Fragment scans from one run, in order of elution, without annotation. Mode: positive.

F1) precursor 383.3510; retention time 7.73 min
363.3339 (100), 359.1875 (89), 105.0675 (59), 339.2940 (55), 132.9920 (48), 341.1643 (48), 238.1225 (45), 257.2272 (45), 340.2285 (45), 186.0191 (43), 229.0947 (43), 284.1328 (43), 322.2464 (43), 367.2859 (43), 159.1140 (36), 381.1166 (36)

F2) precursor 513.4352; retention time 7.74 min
504.8733 (100), 507.3488 (44), 505.3722 (41), 505.8770 (24), 133.0888 (24), 503.3803 (17), 507.8537 (15), 481.3368 (14), 511.9157 (14), 150.1367 (13), 187.1461 (12), 199.1729 (12), 384.2151 (12), 151.1420 (11), 177.1103 (11), 366.2692 (11), 482.2666 (11), 506.3869 (11)

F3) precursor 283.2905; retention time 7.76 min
247.2422 (100), 149.1317 (44), 265.2535 (43), 191.1804 (39), 177.1630 (38), 125.0949 (35), 153.1275 (26), 135.1159 (24), 139.1106 (22), 109.1015 (21), 181.1594 (20), 121.1035 (18), 143.1033 (18), 97.1017 (18), 195.1725 (17), 248.2468 (16), 136.1222 (15), 151.1467 (15)

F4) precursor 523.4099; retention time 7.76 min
309.2750 (100), 521.3603 (57), 203.1913 (34), 521.2297 (34), 135.0797 (33), 198.0185 (33), 109.1019 (32), 442.2527 (30), 310.2853 (29), 270.2773 (28), 303.1788 (28), 111.0815 (27), 183.1370 (27), 233.1570 (27), 247.1433 (27), 382.7939 (27), 131.0821 (25), 163.1402 (25)

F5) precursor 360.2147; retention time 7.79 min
163.0750 (100), 105.0334 (30), 164.0784 (13), 106.0356 (5), 334.2116 (2), 358.2130 (2), 328.1765 (2), 162.8813 (2), 162.8990 (2), 163.9054 (2), 339.2280 (2), 340.2174 (2), 187.0074 (2), 165.0787 (1)

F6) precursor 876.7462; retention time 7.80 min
133.0849 (100), 859.6287 (100), 177.1068 (88), 365.1416 (70), 515.8165 (63), 254.1434 (58), 417.3065 (58), 283.2686 (56), 449.7852 (56), 221.1362 (53), 293.1408 (53), 366.1396 (53), 449.2498 (53), 480.3471 (53), 697.7082 (53), 536.3224 (51), 539.2455 (51), 145.0955 (49)

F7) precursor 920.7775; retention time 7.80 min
677.9802 (100), 789.9927 (89), 565.9625 (54), 319.9320 (29), 655.9651 (27), 453.9485 (27), 543.9544 (27), 413.9398 (24), 678.9764 (23), 433.9431 (22), 657.9736 (22), 321.9291 (21), 545.9512 (19), 229.9213 (19), 245.9368 (19), 679.0393 (18), 341.9375 (17), 442.0017 (17)

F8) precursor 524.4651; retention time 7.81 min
479.3899 (100), 521.2111 (79), 521.3499 (72), 283.1737 (70), 522.4000 (70), 480.3906 (55), 311.1704 (53), 286.2950 (51), 359.2561 (51), 444.9241 (51), 195.1278 (49), 239.1358 (49), 105.0675 (47), 109.0998 (45), 189.0110 (43), 373.2000 (43), 406.0279 (43), 239.2342 (40)

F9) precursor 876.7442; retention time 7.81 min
265.1657 (100), 860.6398 (77), 200.1082 (73), 859.6318 (73), 365.1355 (67), 746.8483 (67), 133.0863 (63), 173.1497 (63), 874.5770 (63), 360.9614 (57), 443.2775 (57), 467.3122 (57), 867.6717 (57), 295.2210 (55), 395.3702 (55), 486.7345 (55), 674.6531 (55), 872.6568 (55)

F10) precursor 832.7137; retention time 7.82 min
815.6149 (100), 365.1369 (44), 337.1097 (43), 521.3427 (43), 309.2776 (42), 829.4957 (42), 241.1971 (36), 270.7285 (36), 231.1333 (35), 302.2101 (35), 523.3616 (35), 267.1810 (31), 395.2240 (30), 565.4004 (30), 789.2992 (30), 222.1396 (29), 489.3302 (29), 199.1166 (27)

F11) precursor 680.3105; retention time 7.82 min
365.1368 (100), 337.1046 (48), 366.1385 (24), 338.1068 (18), 367.1419 (6), 368.1396 (3), 339.1108 (2), 245.0722 (2), 364.7220 (2), 228.9562 (2), 367.2818 (2), 337.2753 (2), 224.0609 (2), 335.1869 (2), 372.9772 (2), 163.0640 (2), 243.1525 (2), 678.5783 (2)

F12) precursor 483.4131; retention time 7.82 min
141.1126 (100), 239.2372 (63), 481.3706 (63), 435.3547 (60), 227.1246 (50), 197.0516 (48), 339.2901 (45), 134.0925 (43), 431.2957 (43), 284.9140 (40), 315.2289 (40), 463.4160 (40), 240.2478 (38), 371.0139 (38), 409.3518 (38), 191.0748 (37), 243.1742 (37), 434.3731 (37)

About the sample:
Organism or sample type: Homo sapiens
Mass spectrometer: maXis
Preparation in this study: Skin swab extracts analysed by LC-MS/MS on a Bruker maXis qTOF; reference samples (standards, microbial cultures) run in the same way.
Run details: material: skin swab
Title: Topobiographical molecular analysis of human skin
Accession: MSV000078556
